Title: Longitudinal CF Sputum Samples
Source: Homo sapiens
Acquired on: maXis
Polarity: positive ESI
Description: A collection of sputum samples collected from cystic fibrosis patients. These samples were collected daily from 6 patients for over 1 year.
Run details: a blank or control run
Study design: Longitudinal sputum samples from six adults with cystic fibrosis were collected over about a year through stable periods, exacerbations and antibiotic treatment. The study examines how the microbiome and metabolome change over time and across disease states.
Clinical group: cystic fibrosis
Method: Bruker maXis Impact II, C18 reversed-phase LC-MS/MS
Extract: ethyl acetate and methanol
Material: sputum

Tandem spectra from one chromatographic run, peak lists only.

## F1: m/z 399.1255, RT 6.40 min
121.0226 3
128.0621 3
134.0379 4
145.0661 2
157.0603 7
173.0430 3
175.0444 3
206.8529 3
213.0216 4
213.0551 22
214.0616 4
220.1286 3
221.8626 4
234.9784 3
292.9781 5
300.9702 5
306.0475 3
329.8823 3
337.2078 5
350.9691 3
352.8746 3
357.9607 3
362.9003 3
373.9124 3
377.9944 3
379.9357 4
387.0052 4
399.1214 100

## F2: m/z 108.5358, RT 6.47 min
82.0578 20
87.0050 63
90.9028 25
96.0069 58
97.0241 44
98.0012 23
98.9488 13
106.0316 100
106.9649 11

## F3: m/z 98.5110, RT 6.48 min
81.0334 27
87.0016 100
88.0035 35
96.0086 54

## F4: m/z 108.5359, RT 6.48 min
82.9953 16
86.0049 19
87.0031 100
88.0219 43
90.8994 16
96.0079 43
97.0271 25
99.9430 17
106.0341 43

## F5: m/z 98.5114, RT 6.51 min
87.0042 100
96.0086 70

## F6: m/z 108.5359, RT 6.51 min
81.0330 19
83.0614 27
87.0049 100
96.0107 42
97.0279 50
98.0127 30
98.0296 22
106.0301 26

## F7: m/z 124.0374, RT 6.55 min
99.9446 11
107.0559 7
113.9637 6
124.0367 100

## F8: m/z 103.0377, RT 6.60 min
76.0441 10
85.0292 6
88.0202 40
97.0303 9
99.0240 9
100.0292 6
103.0382 100

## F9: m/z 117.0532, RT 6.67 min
99.0425 43
101.0448 4
103.9554 6
104.0162 4
104.0363 4
117.0533 100

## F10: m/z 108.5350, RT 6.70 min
87.0008 100
95.0290 44
97.0268 41
98.0112 44
106.0330 91

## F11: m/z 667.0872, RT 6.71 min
100.0881 13
139.0585 8
159.0058 11
170.8641 9
185.9215 9
193.9519 8
217.0798 7
254.9825 7
267.9038 8
289.9434 12
314.1794 7
330.9191 9
342.8882 8
372.6836 15
373.9734 12
413.9713 11
438.9009 8
477.9908 12
508.8748 8
540.0038 9
553.2842 7
598.9667 7
603.2109 7
621.8955 12
622.0303 100
623.0469 20
624.0396 12
625.7929 10

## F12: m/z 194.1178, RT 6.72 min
97.9943 8
98.0623 9
116.9981 8
135.0413 18
151.9790 8
152.0817 18
152.9073 10
152.9715 10
169.9488 8
170.9847 8
172.9427 5
175.0596 6
188.0277 13
188.9660 12
189.9933 6
194.1181 100

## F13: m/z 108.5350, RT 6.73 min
82.9938 34
85.0065 37
87.0028 100
88.0287 29
95.0102 29
96.0105 61
96.0764 16
97.0246 29
98.0129 40
105.0123 28
106.0344 37
107.0226 33

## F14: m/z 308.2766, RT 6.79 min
82.0245 5
83.0448 8
83.0828 8
85.1009 19
89.0569 26
133.0883 11
135.0033 14
142.9383 8
151.0956 15
152.0986 11
191.0618 8
199.9817 5
203.1647 5
225.9798 6
226.9203 6
248.9025 12
249.0993 5
250.2191 5
258.1709 5
259.1367 8
260.9430 10
264.1525 7
284.0868 9
291.1333 6
291.2539 100
304.9483 11

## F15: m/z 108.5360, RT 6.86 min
87.0021 100
96.0108 43
97.0287 22
97.1219 33
106.0392 35

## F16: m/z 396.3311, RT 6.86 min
80.9523 9
89.0625 13
123.0724 9
133.0836 14
162.9998 8
177.1109 8
230.1339 6
234.1453 9
234.9262 8
239.1577 9
245.0723 6
256.8748 8
256.9189 15
270.8862 10
295.1923 7
300.1786 6
314.8781 8
316.9485 9
319.1313 7
322.6866 9
323.0305 7
339.2142 7
372.3210 7
379.3048 100
387.1493 7
392.7548 6
394.1702 7
396.3354 36

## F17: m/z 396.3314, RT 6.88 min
133.0853 54
139.1374 10
182.9597 15
197.0487 11
224.0895 12
229.1312 11
237.0170 10
239.1475 22
249.8654 11
259.9210 11
265.1057 10
267.0478 9
277.9537 14
284.8771 11
287.0864 10
294.2896 12
296.2490 12
296.2995 9
296.8960 13
329.8091 10
359.3291 11
367.1750 9
379.0315 10
379.2556 18
379.3077 100
380.3077 42
381.0418 11
396.3307 33

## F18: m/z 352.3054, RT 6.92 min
81.0683 3
85.0974 10
100.0478 2
107.0822 3
141.1701 3
177.1095 5
185.1925 4
195.0928 2
195.1222 26
196.1254 4
199.1539 2
203.9703 2
211.9740 3
249.9594 2
256.8226 3
303.1942 2
307.9161 2
308.9007 2
309.8397 3
312.9580 3
328.9447 2
334.2922 3
335.1676 4
335.2802 100
335.9354 2
336.2840 33
337.2892 3
350.0630 2

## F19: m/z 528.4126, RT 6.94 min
83.0879 7
85.0950 11
89.0615 8
133.0856 35
141.1652 7
155.0136 6
173.0153 9
177.1092 11
245.0321 6
289.1429 8
345.1206 7
354.2964 6
371.2377 10
384.2593 8
412.8755 7
417.1124 6
435.9209 6
452.1348 9
464.7855 6
471.9478 6
473.8774 8
474.0546 8
488.7023 9
511.3877 16
512.3893 15
526.3831 7
526.4199 16
528.4158 100

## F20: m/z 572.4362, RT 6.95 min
85.0986 8
89.0654 8
95.0878 12
99.1150 9
115.0757 11
131.0772 9
133.0851 23
166.0894 12
177.1112 22
220.9808 8
226.9283 8
290.9461 10
292.9519 7
312.9250 8
340.9843 9
413.2790 9
417.0570 8
438.8733 8
439.3414 8
474.9602 8
491.2997 7
494.1554 8
498.0227 7
514.1583 8
555.4095 22
556.4120 32
569.6975 9
572.4409 100

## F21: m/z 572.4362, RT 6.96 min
85.0935 6
87.0436 8
102.0903 8
117.0814 5
133.0876 8
168.1062 9
247.8767 6
273.2324 8
278.9023 6
290.9524 7
341.8609 8
380.8990 10
380.9487 5
398.8182 8
408.9483 6
415.2553 8
427.1582 6
460.8954 12
465.2189 5
471.8734 6
486.1823 5
494.8046 5
504.8793 5
516.7249 7
555.4152 21
565.2861 8
570.9177 10
572.4371 100

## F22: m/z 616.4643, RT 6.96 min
87.0451 11
156.0646 11
177.1142 11
204.9747 16
243.9588 15
245.9410 19
246.9136 24
247.9328 21
269.9551 12
274.9304 12
287.9401 12
325.0542 12
331.9572 15
333.9586 11
337.9385 11
413.9670 20
435.9831 10
456.0065 18
475.9704 12
486.8119 12
529.1685 12
539.9946 17
548.6348 17
558.0192 12
599.4330 15
612.2256 12
613.5375 12
616.4634 100

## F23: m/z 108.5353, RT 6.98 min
77.9989 44
80.9371 18
81.0336 30
86.0081 33
87.0028 86
88.0231 28
95.0112 39
96.0117 64
97.0299 100
98.0142 33
106.0174 27
106.0328 56

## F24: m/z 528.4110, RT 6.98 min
97.0921 9
117.0993 12
165.1170 9
179.1248 10
228.1136 11
292.9501 13
309.1957 8
323.0649 9
341.2853 9
364.2979 8
371.2281 11
372.8450 9
387.2947 8
389.3009 9
390.3059 15
397.2549 9
412.2494 8
421.2408 9
436.8515 9
448.2357 9
448.9557 10
473.6548 11
487.9960 10
495.1234 8
511.3893 55
512.3744 13
523.6632 16
528.4114 100

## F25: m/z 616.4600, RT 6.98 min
107.0777 11
115.0679 12
121.9829 10
141.1593 13
189.1147 10
205.9597 10
222.1429 10
245.9424 9
247.8905 11
250.9108 9
287.9450 9
289.9428 10
290.8973 13
331.9211 9
331.9523 15
337.1005 10
380.7157 11
390.8529 10
413.9735 11
415.9610 13
416.7492 9
476.0051 14
496.0081 14
545.0524 12
599.4149 13
599.4708 9
600.4511 13
616.4611 100

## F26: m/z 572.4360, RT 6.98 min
83.0850 5
89.0568 8
133.0844 8
141.1670 6
177.1108 10
221.1316 5
259.1260 7
282.9556 5
317.0628 6
340.2551 7
385.2318 7
385.7812 4
398.7861 5
402.8459 5
426.8096 5
450.1431 5
453.2214 5
457.0547 5
482.8816 5
517.3056 5
540.8608 5
542.4924 8
555.4147 17
556.3606 5
556.4214 7
557.3942 6
562.7075 5
572.4366 100

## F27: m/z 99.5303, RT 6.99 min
79.0098 13
87.0022 28
88.0215 60
97.0264 100

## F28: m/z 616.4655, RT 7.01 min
85.1056 7
89.0617 5
133.0845 17
177.1095 5
207.0811 8
212.9172 6
243.9395 10
245.9350 13
270.9521 5
285.9583 12
286.0093 6
289.9419 5
291.9439 6
309.9457 5
333.9415 5
338.2118 5
404.2014 5
404.9857 6
443.0786 6
472.7809 6
477.9763 5
540.0148 17
558.0204 17
599.4033 7
599.4333 9
600.4401 7
614.9041 6
616.4662 100

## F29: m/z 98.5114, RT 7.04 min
87.0033 100
88.0204 41
89.9495 30
95.0288 37

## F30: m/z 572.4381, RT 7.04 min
89.0578 14
99.1138 6
133.0877 13
135.0935 4
141.1688 4
142.1612 4
177.1138 10
185.1770 7
221.1350 5
231.2113 4
291.1916 4
332.8906 4
350.9837 7
443.0172 6
468.7600 4
472.8940 5
484.8147 5
487.1715 4
509.3175 4
519.5189 4
527.4498 6
528.7571 6
555.3312 4
555.4066 24
556.3445 4
556.4093 9
558.3969 4
572.4393 100
